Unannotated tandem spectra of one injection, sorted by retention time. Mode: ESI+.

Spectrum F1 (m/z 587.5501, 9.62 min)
mz <- c(587.551, 184.891)
abundance <- c(999, 19)

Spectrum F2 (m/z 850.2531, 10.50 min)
mz <- c(447.118, 445.119, 431.076, 430.090, 429.086, 373.098, 372.106, 371.102, 361.030, 360.030, 359.033, 357.069, 356.071, 355.070, 342.013, 341.022, 301.060, 300.062, 299.061, 285.013, 283.055, 281.052, 239.103, 225.048, 224.066, 223.065, 221.085, 149.049)
abundance <- c(52, 176, 74, 132, 219, 74, 87, 338, 64, 104, 224, 242, 283, 999, 42, 256, 41, 77, 251, 119, 42, 161, 47, 92, 58, 246, 67, 81)

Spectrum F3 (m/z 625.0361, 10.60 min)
mz <- c(623.030, 622.029, 558.016, 540.007, 477.991, 455.989, 415.974, 393.970)
abundance <- c(197, 999, 37, 126, 37, 20, 21, 26)

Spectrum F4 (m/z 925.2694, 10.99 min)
mz <- c(447.113, 446.122, 445.120, 431.086, 430.085, 429.088, 415.033, 373.103, 372.104, 371.099, 362.028, 361.022, 360.028, 359.029, 357.069, 356.070, 355.071, 341.019, 301.055, 300.063, 299.063, 297.082, 286.013, 285.011, 281.053, 223.065, 207.031, 149.046)
abundance <- c(58, 101, 175, 100, 158, 317, 50, 110, 127, 471, 63, 73, 146, 302, 259, 402, 999, 292, 65, 55, 257, 87, 89, 127, 143, 203, 60, 76)

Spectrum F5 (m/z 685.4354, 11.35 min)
mz <- c(685.435, 685.353)
abundance <- c(999, 28)

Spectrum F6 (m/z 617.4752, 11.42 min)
mz <- c(560.518, 559.517, 558.033, 540.005, 475.995, 393.977, 80.950)
abundance <- c(432, 999, 87, 375, 74, 87, 68)

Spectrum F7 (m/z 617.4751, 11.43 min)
mz <- c(615.577, 560.523, 559.517, 557.963, 540.007, 477.990, 455.986, 327.965)
abundance <- c(43, 303, 999, 39, 165, 48, 55, 47)

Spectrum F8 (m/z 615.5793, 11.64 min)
mz <- c(615.581, 226.951)
abundance <- c(999, 48)

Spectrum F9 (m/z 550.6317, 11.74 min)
mz <- c(550.631, 158.963, 90.978)
abundance <- c(999, 55, 92)

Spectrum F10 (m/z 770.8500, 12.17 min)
mz <- c(430.914, 362.932, 227.954, 226.954, 158.966, 90.977)
abundance <- c(135, 197, 52, 999, 155, 78)

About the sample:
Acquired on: Q Exactive
Study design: Example urine metabolomics data from children, used for a qiime2 workshop.
This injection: run type: blank; method: Q Exactive, LC-MS/MS
Project: Qiime2 Metabolomics Workshop Lab
Tags: qiime2, example data
